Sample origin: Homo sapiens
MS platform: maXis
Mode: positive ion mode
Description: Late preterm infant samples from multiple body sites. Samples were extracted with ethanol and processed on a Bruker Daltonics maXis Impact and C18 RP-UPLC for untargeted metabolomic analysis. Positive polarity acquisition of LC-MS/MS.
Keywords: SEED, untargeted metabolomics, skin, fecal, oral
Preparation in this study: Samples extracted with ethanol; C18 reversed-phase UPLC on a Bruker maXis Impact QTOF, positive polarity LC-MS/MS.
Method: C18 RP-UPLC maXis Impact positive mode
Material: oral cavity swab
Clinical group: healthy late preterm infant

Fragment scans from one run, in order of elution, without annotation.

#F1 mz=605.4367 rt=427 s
89.0618 27
121.0674 8
123.0841 7
133.0901 41
135.0833 8
144.0799 10
151.0800 11
165.0971 9
177.1173 17
247.2112 8
261.1156 13
279.2385 10
309.2534 10
319.2309 25
320.2338 7
323.2658 9
353.2099 7
363.1737 10
365.1486 18
371.2166 14
427.3694 10
445.3777 8
602.2224 43
602.3740 23
602.8804 19
603.2240 19
603.3855 71
605.4387 999

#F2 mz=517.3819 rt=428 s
89.0617 24
121.0688 5
133.0899 28
177.1186 12
227.1328 8
275.1206 7
319.1446 6
449.1776 5
515.3323 38
517.3844 999

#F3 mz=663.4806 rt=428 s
89.0614 14
133.0891 25
166.0941 6
177.1165 12
184.0779 48
247.2126 10
261.2299 6
291.2409 9
319.2316 8
365.1452 211
366.1472 44
367.1554 6
369.1846 12
661.4667 192
661.9154 32
663.4817 999

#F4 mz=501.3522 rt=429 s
89.0627 24
121.0679 14
133.0895 28
137.1007 6
160.0520 5
161.1359 7
165.0970 12
177.1185 10
209.1222 8
247.2125 25
248.2146 5
287.1536 6
291.2399 12
319.1459 31
320.1467 7
359.2169 16
415.1953 10
416.1969 7
433.2052 26
451.2150 9
472.3108 7
485.3575 24
486.3626 10
497.8326 25
498.3365 61
498.8400 24
499.3367 37
501.3519 999

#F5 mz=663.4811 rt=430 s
89.0620 8
133.0890 11
177.1156 5
184.0784 6
365.1452 140
366.1490 26
369.1808 7
369.2701 5
661.4655 122
661.9167 11
663.4814 999

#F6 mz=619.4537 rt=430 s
133.0888 8
289.9510 9
319.2326 101
320.2366 98
321.2397 12
331.9618 11
351.9697 8
393.9819 22
413.9858 15
415.9801 15
456.0001 20
457.9963 7
476.0050 23
477.9999 43
540.0198 133
541.0189 11
558.0296 39
617.4390 127
617.8868 8
619.4546 999

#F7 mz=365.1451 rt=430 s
81.0683 53
89.0625 110
105.0389 54
189.0487 57
205.0967 72
207.0602 102
215.0289 47
241.2225 55
242.2264 45
243.1079 63
251.0881 162
277.1019 125
321.1311 50
362.2372 196
362.7417 237
363.2399 84
365.1448 999

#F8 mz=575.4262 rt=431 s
89.0626 5
105.0365 7
133.0880 7
149.0634 20
163.0798 17
573.4110 129
575.4272 999

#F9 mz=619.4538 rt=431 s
89.0614 5
133.0893 6
319.2318 29
320.2372 26
331.9635 6
393.9807 15
413.9841 8
415.9808 10
455.9985 15
457.9954 5
476.0042 17
478.0003 31
540.0185 79
541.0192 6
558.0292 30
617.4385 97
619.4540 999

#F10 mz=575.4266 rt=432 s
133.0898 6
149.0632 18
163.0789 12
573.4111 108
575.4266 999

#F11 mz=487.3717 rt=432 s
89.0620 6
133.0899 7
340.2280 6
485.3555 132
487.3726 999

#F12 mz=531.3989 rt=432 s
133.0899 6
384.2552 5
529.3835 115
531.3997 999

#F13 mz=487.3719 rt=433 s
485.3573 105
487.3728 999

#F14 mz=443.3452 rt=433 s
441.3298 105
443.3453 999

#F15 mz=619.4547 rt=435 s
478.0006 9
540.0189 22
558.0298 8
617.4388 21
619.4547 999

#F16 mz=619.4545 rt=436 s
478.0017 9
540.0196 22
558.0306 8
617.4389 11
619.4549 999

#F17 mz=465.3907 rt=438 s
71.0881 149
83.0876 54
85.1034 260
87.0470 37
89.0620 928
90.0669 30
97.1025 39
99.1193 38
107.0736 48
111.1202 39
113.1354 50
117.0949 40
127.1535 44
133.0893 999
134.0933 74
177.1173 336
195.1281 60
221.1483 35
239.1576 92
252.1748 46
274.1864 80
283.1839 194
296.2010 92
318.2176 31
333.2032 69
427.3697 29
463.3152 56
465.3910 38

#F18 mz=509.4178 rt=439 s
71.0875 121
85.1040 261
89.0621 849
90.0662 54
97.1041 35
99.1193 53
111.1193 63
113.1355 57
117.0946 40
127.1527 38
133.0895 999
134.0930 65
177.1168 385
178.1202 38
221.1433 47
227.2432 25
239.1539 37
274.1864 70
283.1819 71
289.1714 37
296.2010 49
318.2155 43
327.2115 116
333.1969 50
340.2305 39
377.2239 26
465.3897 29
507.3398 41

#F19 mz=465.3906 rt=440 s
71.0874 155
83.0884 27
85.1035 257
89.0623 922
90.0657 45
97.1031 41
107.0743 39
111.1198 53
113.1353 40
127.1517 38
133.0896 999
134.0923 62
151.1025 48
177.1166 347
195.1279 70
221.1430 37
239.1561 91
252.1727 55
274.1863 62
283.1819 143
284.1868 30
289.1670 29
296.2031 60
296.7055 37
318.2182 29
333.1972 45
431.2603 29
463.3130 42

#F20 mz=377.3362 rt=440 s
71.0876 237
83.0858 42
85.1032 447
86.1066 32
89.0620 999
90.0629 28
99.1194 31
107.0738 88
111.1169 39
113.1357 46
127.1518 54
133.0898 712
134.0944 45
149.0618 57
151.0995 151
177.1181 139
195.0920 31
195.1282 474
196.1301 32
230.1641 49
251.0927 31

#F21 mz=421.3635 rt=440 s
69.0718 24
71.0876 165
85.1033 314
86.1062 32
87.0463 45
89.0621 999
97.1046 23
99.1192 28
107.0719 30
111.1198 57
113.1358 37
117.0936 24
133.0894 870
134.0938 67
151.1001 50
159.1216 25
161.0702 24
177.1177 176
180.9935 45
195.1297 93
230.1608 31
239.1558 292
240.1558 32
252.1723 66
274.1876 56
274.6960 22
387.2299 27
421.3655 24

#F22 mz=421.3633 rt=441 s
69.0720 32
71.0873 241
73.0677 24
83.0900 28
85.1038 366
86.1062 35
87.0462 29
89.0621 999
90.0650 61
97.1035 48
107.0730 48
111.1169 27
113.1361 35
127.1512 47
133.0891 745
134.0938 51
151.1005 79
152.9984 25
177.1164 233
180.9970 29
195.1284 109
230.1611 31
239.1548 259
240.1606 28
252.1724 61
274.1873 69
333.1958 24
421.3674 35

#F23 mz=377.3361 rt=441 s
71.0884 311
83.0900 40
85.1035 526
86.1069 78
87.0467 34
89.0372 27
89.0621 999
90.0643 40
97.1034 44
99.1195 40
107.0732 93
111.1187 79
113.1335 41
127.1535 27
133.0896 859
134.0937 32
139.0576 27
148.0604 32
149.0629 57
151.1006 211
177.1155 179
195.1276 434
196.1328 30
230.1550 36
277.1060 33

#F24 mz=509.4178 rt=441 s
71.0884 91
85.1031 218
87.0452 54
89.0619 831
90.0652 37
97.1040 31
99.1191 45
107.0744 41
111.1194 40
113.1348 77
117.0954 46
127.1512 62
133.0893 999
134.0931 82
177.1167 375
178.1200 35
183.2158 33
195.1288 30
221.1451 46
239.1559 45
274.1870 54
283.1839 74
296.2007 58
296.7040 26
318.2130 43
327.2096 121
465.3925 27
475.2846 29

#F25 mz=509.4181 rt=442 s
71.0874 133
83.0869 27
85.1032 281
86.1067 24
87.0471 34
89.0622 927
90.0644 38
99.1183 48
107.0730 24
111.1197 42
113.1360 43
117.0941 36
127.1512 49
133.0895 999
134.0930 74
177.1171 316
183.2159 60
195.1294 28
221.1438 41
239.1557 36
274.1887 69
283.1816 53
296.2010 83
318.2133 25
318.7175 28
327.2106 81
475.2841 34
509.4188 32

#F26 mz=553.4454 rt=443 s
71.0877 79
85.1035 175
87.0471 30
89.0620 780
90.0658 39
97.1038 32
99.1196 42
111.1202 30
113.1347 54
117.0940 40
127.1511 53
133.0893 999
134.0929 60
141.1677 29
177.1168 361
178.1215 37
183.2162 61
221.1451 59
283.1808 33
296.2014 48
296.7010 26
318.2144 66
327.2107 50
340.2307 36
362.2433 34
371.2376 83
509.4162 33
519.3126 29

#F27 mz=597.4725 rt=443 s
71.0881 73
85.1035 155
87.0466 45
89.0621 656
90.0656 35
99.1200 57
111.1193 35
113.1352 51
117.0936 57
127.1517 71
131.0746 36
133.0893 999
134.0924 77
141.1683 35
177.1171 404
178.1192 41
183.2161 100
221.1434 72
315.2983 31
318.2145 37
340.2286 51
362.2440 51
362.7451 33
371.2384 37
384.2554 67
406.2685 34
415.2646 60
563.3385 67

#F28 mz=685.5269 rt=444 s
71.0878 60
85.1035 111
87.0467 49
89.0620 582
90.0652 33
99.1186 56
113.1349 61
117.0936 83
127.1513 85
131.0737 56
133.0896 999
134.0938 68
141.1672 38
175.1018 42
177.1171 472
178.1203 36
183.2154 141
184.2178 32
221.1446 95
227.2432 38
265.1706 31
271.2712 50
315.2987 51
362.2425 59
384.2583 37
503.3198 33
651.3938 58
685.5280 32

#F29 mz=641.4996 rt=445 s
71.0875 55
85.1033 127
87.0461 46
89.0620 617
90.0656 31
99.1197 51
113.1358 70
117.0941 74
127.1508 74
131.0736 39
133.0895 999
134.0927 73
175.1012 32
177.1169 407
178.1203 43
183.2163 131
221.1439 85
227.2424 37
271.2691 40
315.2975 33
325.2061 82
337.1134 46
340.2297 39
362.2430 49
384.2546 37
406.2703 42
459.2933 37
607.3664 44

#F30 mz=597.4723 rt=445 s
71.0878 72
85.1038 135
87.0461 37
89.0621 638
90.0655 38
99.1194 46
113.1354 55
117.0935 56
127.1516 60
131.0736 38
133.0896 999
134.0930 65
141.1670 32
177.1167 415
178.1206 42
183.2160 120
221.1446 77
227.2419 30
271.2693 39
315.2974 35
318.2139 54
340.2281 56
362.2406 91
362.7451 37
371.2384 30
384.2555 53
415.2636 53
563.3372 48

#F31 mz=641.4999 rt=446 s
71.0880 83
85.1035 126
87.0462 53
89.0622 639
99.1201 54
113.1356 66
117.0944 70
127.1515 71
131.0734 30
133.0896 999
134.0928 69
141.1673 40
175.1013 33
177.1172 433
178.1214 35
183.2164 118
221.1432 71
227.2426 37
271.2704 53
315.2969 33
325.2076 83
337.1138 56
340.2287 68
340.7307 33
362.2420 56
384.2558 37
459.2915 38
607.3667 54

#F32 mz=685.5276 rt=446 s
71.0880 47
85.1035 113
87.0466 61
89.0620 554
99.1194 54
107.0737 28
113.1356 74
117.0933 82
127.1511 65
131.0726 39
133.0896 999
134.0933 78
141.1671 37
175.1004 42
177.1172 477
178.1212 40
183.2158 191
221.1441 88
227.2443 49
271.2703 71
315.2968 56
362.2419 70
384.2560 53
406.2700 30
503.3199 44
651.3913 112
652.3968 30
685.5284 29

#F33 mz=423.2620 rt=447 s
134.9879 105
152.9991 434
162.9838 352
180.9948 999
181.9982 46
199.0059 157
237.0592 47

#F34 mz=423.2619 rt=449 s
89.0617 23
134.9877 115
152.9991 443
162.9837 338
180.9947 999
181.9983 42
199.0056 155
237.0588 42

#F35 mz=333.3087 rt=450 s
71.0875 304
85.1037 290
89.0625 999
90.0650 63
91.0580 64
99.1202 91
105.0359 71
107.0752 60
113.1333 47
133.0908 251
149.0658 172
151.1013 390
207.0585 63
275.2011 62

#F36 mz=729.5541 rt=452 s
71.0870 46
85.1037 100
87.0463 47
89.0619 619
99.1191 36
113.1358 39
117.0946 90
127.1510 51
131.0735 56
133.0893 999
134.0924 48
161.1210 34
175.1018 35
177.1168 486
178.1196 41
183.2155 186
184.2179 36
221.1448 93
227.2439 50
265.1698 44
271.2704 85
309.1987 36
315.2990 47
384.2559 53
547.3442 42
695.4210 146
696.4312 41
729.5497 39

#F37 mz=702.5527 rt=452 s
71.0872 35
85.1036 78
87.0469 42
89.0620 460
99.1198 42
113.1352 68
117.0943 75
127.1511 57
131.0728 46
133.0893 999
134.0929 73
141.1668 44
175.1013 55
177.1165 530
178.1214 38
183.2154 223
221.1444 133
227.2425 52
265.1736 54
271.2707 80
309.1986 47
315.2976 85
384.2568 35
459.2916 39
503.3172 91
685.5255 184
686.5296 71
702.5539 338

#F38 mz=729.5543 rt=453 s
71.0881 70
85.1042 86
87.0472 72
89.0620 667
97.1033 39
113.1340 39
117.0936 82
127.1504 40
131.0735 41
133.0892 999
134.0928 65
177.1167 394
178.1221 57
183.2160 217
184.2199 36
221.1426 112
227.2420 53
265.1691 41
271.2694 61
315.2961 46
406.2657 34
431.2563 35
663.4728 60
680.4473 69
695.4183 418
696.4225 97
697.4227 54
729.5458 39

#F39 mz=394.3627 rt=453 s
71.0873 199
85.1032 277
89.0618 964
93.0739 80
107.0724 139
107.0887 72
133.0893 999
134.0918 63
145.1057 90
147.0406 108
147.1223 64
151.1010 440
152.1076 69
157.1037 61
159.1192 79
177.1157 170
179.0058 72
183.2153 82
195.1290 964
205.0233 64
207.0606 59
230.1611 200
249.0482 77
251.0924 87
277.1028 122
295.1165 60
377.3391 165
391.7631 65

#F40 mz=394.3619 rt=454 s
71.0882 136
81.0725 69
85.1043 233
89.0614 672
133.0891 999
134.0939 56
139.0555 116
151.0999 270
157.1043 123
159.1205 107
163.1010 71
177.1193 95
183.2166 80
195.1281 637
196.1307 97
199.1520 66
230.1601 131
251.0867 98
277.1050 56
377.3293 90

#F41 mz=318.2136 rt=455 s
105.0357 140
106.0395 51
137.0155 32
139.0562 55
145.0211 53
149.0633 285
150.0670 239
160.0586 26
161.0680 161
163.0327 126
181.0423 147
183.0827 95
189.0481 70
205.0954 177
207.0600 321
225.0725 79
227.1107 191
233.0755 182
251.0865 444
252.1738 43
274.1834 38
277.1044 313
278.1027 37
295.1063 36
296.1996 131
296.7079 30
303.1209 34
318.2144 999

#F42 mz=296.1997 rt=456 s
100.9940 92
113.0408 37
119.0034 90
126.0472 79
137.0140 56
139.0540 181
145.0203 84
148.0604 150
155.0261 57
160.0625 41
161.0692 374
163.0316 352
181.0437 274
183.0827 408
189.0497 223
205.0968 275
207.0595 479
207.0954 44
208.0652 45
225.0688 108
233.0745 363
234.0777 50
251.0852 654
274.1866 99
275.1935 72
277.1029 478
278.1072 96
296.1993 999

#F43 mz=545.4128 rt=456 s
487.3719 15
488.3767 5
503.3378 11
543.3994 23
545.4132 999

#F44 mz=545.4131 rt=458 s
133.0892 5
487.3726 8
503.3362 9
543.3975 25
545.4138 999

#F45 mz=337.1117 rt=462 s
89.0632 42
149.0614 51
163.0325 40
207.0584 41
227.1060 38
251.0878 62
277.0999 51
335.1898 39
337.1115 999

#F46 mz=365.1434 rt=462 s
89.0625 73
95.0861 38
243.1058 39
299.1328 44
319.1665 51
365.1432 999

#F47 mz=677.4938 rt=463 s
89.0608 5
133.0884 6
337.1108 106
338.1138 19
355.2874 5
365.1440 246
366.1475 37
674.4728 6
675.4733 13
677.4938 999

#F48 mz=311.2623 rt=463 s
95.0516 27
95.0874 48
97.1030 34
105.0352 326
107.0882 43
135.1203 33
149.0630 999
293.2549 57
303.1891 33
309.2010 34
311.2614 151

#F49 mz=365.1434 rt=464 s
243.1038 104
319.1624 52
365.1439 999

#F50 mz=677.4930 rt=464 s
337.1109 131
338.1142 23
355.2900 7
365.1428 239
366.1460 43
674.4618 10
675.4417 9
675.4809 13
677.4941 999

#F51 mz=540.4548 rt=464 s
85.1032 88
89.0616 247
95.0862 21
102.0930 80
107.0830 25
123.1188 101
127.1486 33
133.0885 526
177.1156 217
197.2302 44
221.1437 81
239.1532 36
255.2367 49
283.1786 26
283.2687 282
284.2740 49
300.2952 44
327.2081 196
328.2120 25
329.3130 23
340.3286 999
341.3329 210
342.3317 29
366.3438 58
503.3350 38
523.4284 91
524.4308 42
537.3534 34
